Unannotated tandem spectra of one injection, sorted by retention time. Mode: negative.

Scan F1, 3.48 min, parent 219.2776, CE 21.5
219.1304  7 | 219.1749  999 |
219.2102  7 | 219.2191  7

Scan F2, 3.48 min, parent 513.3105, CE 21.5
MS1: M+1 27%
57.0331  20 | 57.0356  58 |
249.0613  17 | 288.2932  193 |
298.3713  17 | 396.7985  18 |
513.3085  999

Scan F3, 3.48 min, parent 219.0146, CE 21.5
219.1306  7 | 219.1749  999 |
219.2104  6 | 219.2193  7

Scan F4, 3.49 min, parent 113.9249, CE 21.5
53.9544  6 | 68.9943  151 |
69.9976  117 | 97.9298  135 |
113.9249  999

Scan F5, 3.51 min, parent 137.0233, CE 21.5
93.0331  942 | 93.0446  223 |
99.9241  246 | 108.8981  254 |
109.8960  231 | 137.0231  999

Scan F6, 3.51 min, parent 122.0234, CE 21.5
94.0282  388 | 116.9729  48 |
122.0235  999

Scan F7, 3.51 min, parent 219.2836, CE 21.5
219.0701  5 | 219.1304  7 |
219.1750  999 | 219.2189  7

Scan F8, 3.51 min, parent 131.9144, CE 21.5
99.9243  68 | 100.9322  59 |
115.9194  999

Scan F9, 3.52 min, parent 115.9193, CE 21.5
70.3117  20 | 99.9244  105 |
115.9193  999

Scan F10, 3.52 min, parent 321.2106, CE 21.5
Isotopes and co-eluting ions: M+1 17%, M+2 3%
96.9596  5 | 115.9192  5 |
321.2105  999

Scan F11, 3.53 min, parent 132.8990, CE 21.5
100.9322  82 | 115.9194  999 |
132.8992  57

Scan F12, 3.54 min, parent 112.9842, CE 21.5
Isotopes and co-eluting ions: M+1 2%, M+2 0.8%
68.9942  999 | 112.9843  93

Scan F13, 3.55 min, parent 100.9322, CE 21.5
83.9292  5 | 100.9322  999

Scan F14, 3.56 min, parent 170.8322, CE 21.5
71.0700  112 | 71.0743  62 |
71.0775  42 | 109.0644  47 |
126.0990  45 | 127.0752  490 |
127.1117  78 | 134.8935  45 |
136.8906  46 | 170.8323  999

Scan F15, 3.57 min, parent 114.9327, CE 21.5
68.9942  69 | 97.9300  86 |
99.9243  864 | 114.9328  999

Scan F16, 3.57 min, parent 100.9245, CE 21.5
99.9243  323 | 100.8990  5 |
100.9247  274 | 100.9321  999 |
100.9677  5

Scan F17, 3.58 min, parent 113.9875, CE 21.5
68.9942  999 | 69.9976  798 |
70.0811  429 | 97.9298  849 |
113.9875  222

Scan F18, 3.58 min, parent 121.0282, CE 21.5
70.8956  98 | 94.0284  70 |
121.0282  999

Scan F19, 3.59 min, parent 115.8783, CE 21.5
99.9243  999 | 115.8810  54

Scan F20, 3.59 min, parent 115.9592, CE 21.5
69.0275  112 | 69.0317  273 |
99.9243  999 | 115.9570  54

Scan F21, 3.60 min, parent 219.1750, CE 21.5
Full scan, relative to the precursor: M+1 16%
70.0696  6 | 219.1750  999

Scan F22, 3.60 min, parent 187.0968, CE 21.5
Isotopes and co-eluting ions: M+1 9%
125.0959  496 | 142.8973  21 |
143.8977  27 | 158.8923  35 |
159.8923  36 | 187.0968  999

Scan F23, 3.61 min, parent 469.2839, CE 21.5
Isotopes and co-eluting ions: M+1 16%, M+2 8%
69.9726  10 | 72.0140  9 |
86.0890  9 | 116.0906  10 |
154.8955  11 | 200.8486  12 |
275.7868  17 | 319.7753  13 |
321.2111  26 | 469.2841  999

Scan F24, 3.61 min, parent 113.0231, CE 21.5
68.9943  999

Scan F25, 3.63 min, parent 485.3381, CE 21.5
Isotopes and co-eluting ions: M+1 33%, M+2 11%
53.9275  56 | 196.0373  118 |
288.2927  999 | 485.3381  961

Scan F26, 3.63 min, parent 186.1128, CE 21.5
125.0958  678 | 127.8879  83 |
139.8889  100 | 140.8859  38 |
141.9039  86 | 142.0941  34 |
142.8968  29 | 158.8918  68 |
186.1126  999

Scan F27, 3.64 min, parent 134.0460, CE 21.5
71.0198  69 | 99.9242  60 |
116.9195  999 | 117.9173  179 |
134.0460  485

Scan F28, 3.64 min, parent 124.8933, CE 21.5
71.0713  999 | 71.0753  561 |
71.0786  385 | 97.0282  307 |
114.8904  275 | 124.8931  466

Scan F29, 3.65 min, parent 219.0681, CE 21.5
219.1308  6 | 219.1750  999 |
219.2103  6 | 219.2194  7

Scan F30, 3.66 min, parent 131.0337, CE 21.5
85.0643  181 | 87.0437  469 |
99.9243  390 | 113.0235  42 |
113.9249  999 | 131.0337  255

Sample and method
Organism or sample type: Solanum lycopersicum
Instrument: Thermo Q Exactive Plus Orbitrap
Preparation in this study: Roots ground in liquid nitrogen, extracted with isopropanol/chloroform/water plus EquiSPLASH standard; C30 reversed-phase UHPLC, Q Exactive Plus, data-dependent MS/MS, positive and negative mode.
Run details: material: roots; method: C30 reversed phase, negative mode; strain: Moneymaker; extract: isopropanol/chloroform/methanol lipid extraction; treatment: control (no waterlogging)
Data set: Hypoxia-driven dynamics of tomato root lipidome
